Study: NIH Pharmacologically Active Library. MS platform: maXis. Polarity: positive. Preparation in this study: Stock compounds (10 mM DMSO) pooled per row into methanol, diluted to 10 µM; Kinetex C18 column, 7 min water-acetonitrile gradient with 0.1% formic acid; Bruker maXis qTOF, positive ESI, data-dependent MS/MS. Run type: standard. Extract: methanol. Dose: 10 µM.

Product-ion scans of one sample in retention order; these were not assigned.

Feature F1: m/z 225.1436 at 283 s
intense, > 40 %: 171.1040	177.0894	195.1020	210.1229 | moderate, 10–40 %: 50.0286	95.0895	99.0089	105.0678	107.0502	108.0824	109.0653	110.0362	113.0210	121.0644	121.1005	125.0276	125.0988	131.0801	136.0824	137.0896	140.0817	141.1131	146.1099	147.0859	147.1342	148.8922	149.0967	151.0763	155.0704	157.0912	164.1165	165.1233	166.8176	179.0681	194.9965	196.1062

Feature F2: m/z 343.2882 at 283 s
intense, > 40 %: 240.2318 | moderate, 10–40 %: 95.1128	119.0300	124.0924	145.0484	155.0010	158.0990	171.0550	173.0915	185.0379	195.9872	198.9436	241.2441	244.2022	244.8838	280.1470	284.1019	284.1523	286.0915	296.1398	297.0344	324.2323 | faint, ≤ 10 %: 183.1825	240.8144	247.0345	271.1393

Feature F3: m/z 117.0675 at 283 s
intense, > 40 %: 115.0548 | moderate, 10–40 %: 87.1049

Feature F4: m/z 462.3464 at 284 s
intense, > 40 %: 219.1739	362.2665 | moderate, 10–40 %: 67.0340	71.9850	81.9992	89.8703	101.9276	102.0944	103.1004	128.1109	134.0952	156.1380	157.9514	163.1108	167.0850	197.1174	210.1167	215.9863	218.8212	220.1856	224.0964	235.1739	251.9356	256.8785	266.1791	267.1791	287.0349	287.1596	307.2211	316.9906	324.8992	348.7859	363.2772	406.3012	425.8495	449.8659

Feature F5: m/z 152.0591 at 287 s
intense, > 40 %: 126.0413	150.0435	152.0614 | moderate, 10–40 %: 69.8895	75.9631	91.0572	94.0693	99.0227	102.0502	102.1105	112.0202	116.9372	122.0147	127.0520	138.0747	149.9993 | faint, ≤ 10 %: 125.0364

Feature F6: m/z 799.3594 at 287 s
intense, > 40 %: 167.0847	367.2162	431.1529 | moderate, 10–40 %: 168.0912	291.1808	368.2184	432.1574	433.1517	434.1523 | faint, ≤ 10 %: 59.0691	86.0400	101.8874	112.9025	117.0723	118.9713	141.8588	153.0686	164.0629	166.8226	183.0084	201.1428	225.9893	261.0383	263.0613	264.0674	283.0676	310.2511	326.2674	366.2009	369.2320	419.4211	419.9634	430.1587	433.2014	435.1725	701.8931

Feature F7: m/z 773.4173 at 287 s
intense, > 40 %: 167.0844 | moderate, 10–40 %: 165.0660	168.0838	231.1196	370.2345	416.8692	460.8489	553.8533	562.2507 | faint, ≤ 10 %: 95.0953	141.1579	152.0664	167.9944	177.0151	202.1341	226.9448	252.8652	322.8466	325.1898	369.2400	404.8310	407.1731	446.7261	450.8370	454.7124	462.8336	480.8355	481.8574	485.9774	540.8060	560.9866	585.0123	690.9259	709.9682	713.8024	742.6928

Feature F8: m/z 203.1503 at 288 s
intense, > 40 %: 115.0546	117.0695 | moderate, 10–40 %: 116.0602 | faint, ≤ 10 %: 91.0527	118.0727

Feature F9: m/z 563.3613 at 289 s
intense, > 40 %: 107.9769	139.0705	175.0347	269.1273	281.0572	303.1302	323.9706	353.8333	393.3126	473.2411	479.2396	542.5016	561.3402	561.3588 | moderate, 10–40 %: 197.9930	203.1031	259.9404	260.8590	261.0616	261.1259	261.2288	281.0839	283.0160	337.0910	359.0490	362.4400	392.7208	402.9671	409.2603	464.1878	467.8701	489.7055	504.7730	544.3668	555.5175 | faint, ≤ 10 %: 132.0723

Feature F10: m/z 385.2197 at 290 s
intense, > 40 %: 115.0563	117.0695	168.0951 | moderate, 10–40 %: 70.0693	81.0396	91.0496	99.8902	118.0695	123.1099	152.0613	165.0694	167.0814	178.9057	185.1137	199.9639	202.1002	202.1313	237.9382	245.8846	268.1487	270.1275	271.2179	275.1590	282.8888	287.1664	290.1523	291.9044	295.9343	297.8823	299.1616	300.8923	321.9497	345.1711	361.2247	371.2115

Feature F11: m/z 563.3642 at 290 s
intense, > 40 %: 105.0559	129.9785	157.0297	219.1753	227.1218	229.0667	250.1759	272.1069	273.1027	284.0046	295.1849	295.9651	302.9362	313.2137	318.9106	342.1271	342.2891	358.8567	372.9430	376.2675	396.8693	398.8106	405.4641	416.6865	428.8778	443.0110	451.2770	477.1722	523.0372	525.1788	561.3356	561.3531	563.3698 | moderate, 10–40 %: 343.1882	430.1235	527.2151

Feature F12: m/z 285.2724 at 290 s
intense, > 40 %: 72.8964	99.8803	110.9736	142.0817	167.0710	173.1203	181.0820	184.0753	185.1214	197.1158	198.1255	210.1367	211.1323	213.0507	225.1404	240.9163	283.2204 | moderate, 10–40 %: 179.0788	212.0728

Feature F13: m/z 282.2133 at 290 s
intense, > 40 %: 128.1042	128.9436	131.0746	142.0770	150.0261	151.0078	156.9050	163.1083	165.0715	181.0874	182.1039	196.1134	196.1377	197.1201	204.9368	210.1318	211.1231	224.9822	226.0971	238.1040	238.1593	268.7944	279.1651 | moderate, 10–40 %: 130.0106	149.1279	152.0368	170.0335	172.0038	183.0883	184.1050	198.1222	212.1392	215.0746	226.1360

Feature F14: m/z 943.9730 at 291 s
intense, > 40 %: 217.0376	374.6899	455.9271	943.9835 | moderate, 10–40 %: 251.1148	278.2147	284.1555	286.8830	295.0959	305.1920	336.2035	360.8842	381.1944	425.9109	448.2250	462.8037	478.0594	524.8001	537.7786	574.8939	610.8741	698.9854	706.8850	735.5609	739.6475	770.3985	783.0792	785.8442	798.6003	800.6603	809.6061	813.9557	817.0136	922.0048	928.6527	935.9272

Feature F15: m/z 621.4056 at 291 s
intense, > 40 %: 128.9571	213.1117	219.0892	231.9040	234.1158	240.9162	243.1053	275.8527	290.0980	300.8887	306.9086	308.8539	330.6864	334.0537	339.1295	346.8592	348.9456	361.3305	384.2198	418.1340	430.1028	439.8494	445.3726	481.8748	533.0625	533.9452	536.8973	546.6166	564.4002	584.0835	595.4278	605.1320	607.9849	609.1928	614.7715	615.1466

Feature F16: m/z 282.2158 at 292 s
intense, > 40 %: 184.1119	196.1099	197.0922	197.1222 | moderate, 10–40 %: 92.0494	95.0855	101.9527	114.9590	142.0722	155.0877	162.9176	170.0931	182.0985	184.0914	188.8587	190.1876	192.9147	198.1218	201.0743	210.1265	211.1433	212.1452	214.9315	224.1440	225.0687	237.1037	238.1561	239.1154	248.9275	277.7601	282.2135 | faint, ≤ 10 %: 196.2213

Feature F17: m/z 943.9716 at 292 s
intense, > 40 %: 107.9686	189.0474	214.9665	216.1032	222.1400	230.9805	236.9781	302.1121	317.9373	353.1596	428.4655	463.9776	515.0742	589.7734	633.3870	636.6723	637.7324	732.6864	766.1008	898.0243 | moderate, 10–40 %: 189.1240	243.0588	545.9188	565.2327	608.9963	917.6403 | faint, ≤ 10 %: 395.2491

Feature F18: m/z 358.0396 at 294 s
intense, > 40 %: 62.9001	121.0355	122.0345	129.0226	145.0124	145.0484	155.9316	160.9926	162.0550	165.0663	174.0853	180.1804	181.9722	183.0774	193.0557	200.1074	202.1038	206.0523	210.0601	212.0727	237.0271	238.1530	241.8934	252.0334	264.0414	264.1223	271.0309	284.1353	299.1098	302.1156	351.9147 | moderate, 10–40 %: 141.0137	146.0521	180.9560	211.0739	219.0685

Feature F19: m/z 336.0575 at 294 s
intense, > 40 %: 99.0548	125.0346	153.0004	168.9952	210.0207 | moderate, 10–40 %: 97.0069	113.0040	117.0556	118.0636	121.0302	125.0044	126.0366	126.0735	126.9645	143.9788	144.0170	146.0603	151.9893	154.0076	178.9855	182.0268	212.0182 | faint, ≤ 10 %: 73.0212	99.0762	100.0693	108.8950	109.0066	122.0301	164.0142	168.1311	202.1001	211.0218	222.0036	278.1151

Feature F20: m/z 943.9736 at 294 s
intense, > 40 %: 133.9845	243.1395	244.9179	256.0019	331.0846	356.9964	411.9543	413.8755	422.9912	463.8532	513.1382	573.0055	637.1143	680.3825	943.9838 | moderate, 10–40 %: 256.9933	434.8752	437.2276	460.7719	497.0086	500.5603	504.9965	538.2078	556.0100	569.0863	607.8327	611.9321	637.7977	639.7949	667.2749	695.8892	704.6588	708.5051	712.3726	728.2215	822.0676

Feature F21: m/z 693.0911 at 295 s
intense, > 40 %: 121.0371	259.9960	358.0454 | moderate, 10–40 %: 99.0519	122.0394	137.9111	261.0050	261.9925	278.0035	359.0457 | faint, ≤ 10 %: 86.0566	107.9644	120.8982	164.9845	182.0179	182.0931	217.0288	218.1650	234.0194	243.0122	262.1625	263.8895	271.0375	281.2874	285.7480	287.9999	338.0769	357.1318	363.0691	392.0175	395.9893	414.2805	419.0583	550.9902	619.3844	625.9901

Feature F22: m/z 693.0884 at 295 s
intense, > 40 %: 121.0370	358.0473 | moderate, 10–40 %: 122.0374	259.9958	261.9903	336.0580 | faint, ≤ 10 %: 82.9355	99.0525	104.0606	122.9972	137.0033	190.0586	210.9525	221.1947	222.0392	234.0230	246.0312	249.9891	255.3209	255.8841	256.7891	272.0543	274.1034	278.0058	280.0077	280.9937	286.0106	315.0233	333.1594	337.0712	338.0415	348.0502	355.0511	359.0477	361.1527	458.9069

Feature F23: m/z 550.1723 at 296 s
intense, > 40 %: 121.0384	218.9507	259.9997	359.0331 | moderate, 10–40 %: 105.0334	115.9599	120.9288	122.0345	173.0495	190.0531	193.9889	212.0785	218.0093	219.0862	224.0963	233.1575	234.9785	249.9883	258.8185	258.9690	266.9924	278.0189	295.1814	309.9988	311.2968	312.9636	323.0613	326.9581	327.2101	329.1355	337.9722	339.1698	344.0772	367.8100	401.1591	410.0297

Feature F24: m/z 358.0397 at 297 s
intense, > 40 %: 76.0515	121.0373	211.0768	329.9447 | moderate, 10–40 %: 121.0142	123.1187	144.0815	156.1628	158.0238	160.0217	228.1217	228.9702	260.0027	279.9970	315.1963	316.7424	341.2660	355.2160

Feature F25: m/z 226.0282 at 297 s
intense, > 40 %: 46.9288	99.9737	116.0542	121.9993	122.9641	138.9616	148.1087	163.9597	165.9882	172.0194	172.0977	183.0989	184.1042	196.0902	208.0342	210.1063 | moderate, 10–40 %: 80.1069	81.9307	118.0677	125.0297	136.1101	146.0569	153.0027	156.0832	157.0845	171.0549	171.1055	174.0538	181.9736	182.0877	189.0748	194.0470	217.9240	217.9887 | faint, ≤ 10 %: 201.8625

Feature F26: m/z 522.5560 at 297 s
intense, > 40 %: 99.0537	153.0012	186.0185	206.0209	210.0211	267.9997	336.0552	359.0526 | moderate, 10–40 %: 98.0506	102.0944	123.1164	126.0623	146.0978	163.0099	171.0106	209.0361	210.0861	215.0395	221.9962	222.9863	227.9834	238.0226	240.0069	242.0416	244.9793	251.0485	257.0219	267.9726	271.0506	276.0378	284.2057	287.0145	287.8547	290.0268	392.0271	404.4826

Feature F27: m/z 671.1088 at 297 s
intense, > 40 %: 99.0556	210.0217	336.0653 | moderate, 10–40 %: 100.0584	125.0334	238.0168	333.1644	337.0670 | faint, ≤ 10 %: 96.9834	114.9696	115.8784	121.0383	127.0408	146.0574	151.9994	152.9996	164.0153	168.0098	168.0795	168.9946	184.0470	193.9860	194.0373	200.0708	209.0085	211.0285	212.0179	230.2278	240.0273	261.0100	312.0662	315.0938	332.7816	334.1624	334.2028	358.0539

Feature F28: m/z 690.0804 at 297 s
intense, > 40 %: 121.0369	259.9963	358.0457 | moderate, 10–40 %: 278.0078	336.0655 | faint, ≤ 10 %: 99.0542	125.0345	168.0773	205.0588	210.0212	221.9877	249.9874	261.0001	280.0457	286.0115	337.0655	355.0336	359.0492	360.0466	392.0233

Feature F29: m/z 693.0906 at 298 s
intense, > 40 %: 121.0373	358.0458 | moderate, 10–40 %: 259.9984	278.0040 | faint, ≤ 10 %: 99.0537	210.0230	234.0191	249.9821	267.9974	280.0436	359.0487

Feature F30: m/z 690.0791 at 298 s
intense, > 40 %: 121.0366	358.0443 | moderate, 10–40 %: 93.0797	99.0539	122.0345	132.0883	144.1556	153.0889	260.0003	260.9811	266.0472	272.0412	278.0071	280.0522	330.9687	336.0720	348.9043	357.2070	359.0435	380.0413	392.0354	403.0789	433.9626	562.5528	627.2208 | faint, ≤ 10 %: 206.0209	206.2095	238.1039	244.9771	262.7042	269.9867	352.1205	358.1067	364.0293	376.0589	502.2941

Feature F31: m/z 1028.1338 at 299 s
intense, > 40 %: 122.0455	281.0070	329.0380	358.0417	445.9566	520.9406	640.9534	688.1088	747.0167	755.3248	759.3891	787.8765	807.2349 | moderate, 10–40 %: 121.0317	193.9976	259.9885	277.9790	305.9400	332.1538	376.0396	443.8575	465.0114	482.2725	503.0438	521.9269	537.3863	551.9905	557.9689	567.9332	587.0600	616.1590	648.0578	695.8998	714.1108	779.6464	830.0076

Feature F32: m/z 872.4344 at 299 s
intense, > 40 %: 128.9548	134.9955	318.9603	331.9416	356.2897	381.0350	443.9330	537.4058	539.0394	553.0806	573.9779	636.9888	785.0800 | moderate, 10–40 %: 255.9944	280.0003	307.8962	317.1429	322.8896	345.9627	390.9871	439.8452	451.8055	474.1074	476.9155	500.9479	518.9119	538.3997	569.0958	584.1027	594.9956	642.2087	652.1735	658.9922	667.4960	812.0544	870.4035

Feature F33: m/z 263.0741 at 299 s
intense, > 40 %: 132.0458	180.0786	206.0826	234.0771 | moderate, 10–40 %: 49.9948	52.9129	62.9507	100.9893	137.0779	151.9607	162.1266	165.0690	167.0723	168.9892	181.8408	187.0632	190.0626	193.0780	198.9548	202.9529	203.8754	205.0718	207.0622	207.0869	208.0721	208.2324	209.0822	217.0774	218.0808	219.0887	220.0870	233.0756	235.0835	236.0761	237.1039	245.0703

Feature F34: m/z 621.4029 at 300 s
intense, > 40 %: 542.6362	619.3796	621.4112 | moderate, 10–40 %: 81.0826	142.0746	145.9344	170.0231	263.1207	295.8556	296.1946	296.8561	302.0535	305.0531	307.9243	309.0919	317.1395	339.9254	350.7663	359.0378	379.2773	388.4019	391.2116	394.7390	409.9775	420.0779	429.2448	437.1988	439.7954	448.2758	461.2509	471.0961	495.8781	500.2133	517.8609	520.9954	545.2729

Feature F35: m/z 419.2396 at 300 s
intense, > 40 %: 167.0852 | moderate, 10–40 %: 77.0023	112.0476	134.9725	137.1339	152.0595	153.0668	165.0698	168.0856	179.0628	218.1240	233.1576	253.0078	301.1479	337.0472	343.0149	345.1082	351.0221	352.9840	416.2398 | faint, ≤ 10 %: 103.9165	121.0208	169.0901	170.0465	179.0841	193.1222	234.9389	262.1562	267.1458	321.1503	324.3076	326.9726	332.2302	332.9816	343.1661	417.2637

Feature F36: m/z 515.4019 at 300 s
intense, > 40 %: 116.9867	143.0151	165.0587	259.0556	277.2032 | moderate, 10–40 %: 141.0989	211.0711	226.9599	238.2730	255.1588	263.0787	276.1471	277.1738	281.9689	284.1456	298.1710	305.0531	312.2177	315.1082	319.0422	327.2282	329.0923	350.2148	353.8371	356.8311	359.9662	368.3524	373.2237	386.2827	406.0415	406.2581	418.0406	467.1731	513.3858

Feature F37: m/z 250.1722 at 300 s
intense, > 40 %: 106.0647	191.1708	248.2349 | moderate, 10–40 %: 93.0528	94.0771	97.0364	100.0136	106.9823	107.0688	115.9535	120.0855	121.0865	125.0338	145.0820	146.0555	147.0690	148.0022	148.1136	149.1133	152.0583	163.1301	163.9585	165.0690	166.0293	166.0729	167.0876	176.1443	178.0309	178.1611	182.0771	207.1367	216.9439	236.1302

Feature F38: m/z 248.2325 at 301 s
intense, > 40 %: 248.2363 | moderate, 10–40 %: 51.0218	106.0638	107.0711	121.9642	157.0571	160.8664	163.1361	166.0652	178.1557	197.7970	205.1791	206.2010	213.0740	220.0802	221.9088	233.1120

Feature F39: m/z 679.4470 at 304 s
intense, > 40 %: 160.1225	203.7702	272.0970	275.1589	285.1058	304.8235	312.8755	314.8996	365.1732	370.7704	434.4976	437.2027	438.1896	460.7848	465.9819	466.7857	467.2115	469.4513	473.1241	507.2578	519.1341	524.1437	540.0240	544.2320	583.2372	599.1100	602.8915	603.3999	661.4828	676.8516 | moderate, 10–40 %: 283.1967	408.8335	437.4566	523.4512	541.6719	581.1385

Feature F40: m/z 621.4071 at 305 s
intense, > 40 %: 123.1143	180.9400	209.1265	226.9448	260.9683	262.8591	270.8639	313.8338	315.1221	324.2393	328.8935	360.8728	382.1509	408.9784	409.3246	437.1861	454.9628	538.4018	577.3445	578.3254	619.4067 | moderate, 10–40 %: 236.1393	240.9595	298.9584	309.1058	333.1013	354.0803	409.1555	427.8601	433.1751	455.9398	481.1847	548.7639	590.4841	595.6075	616.7125
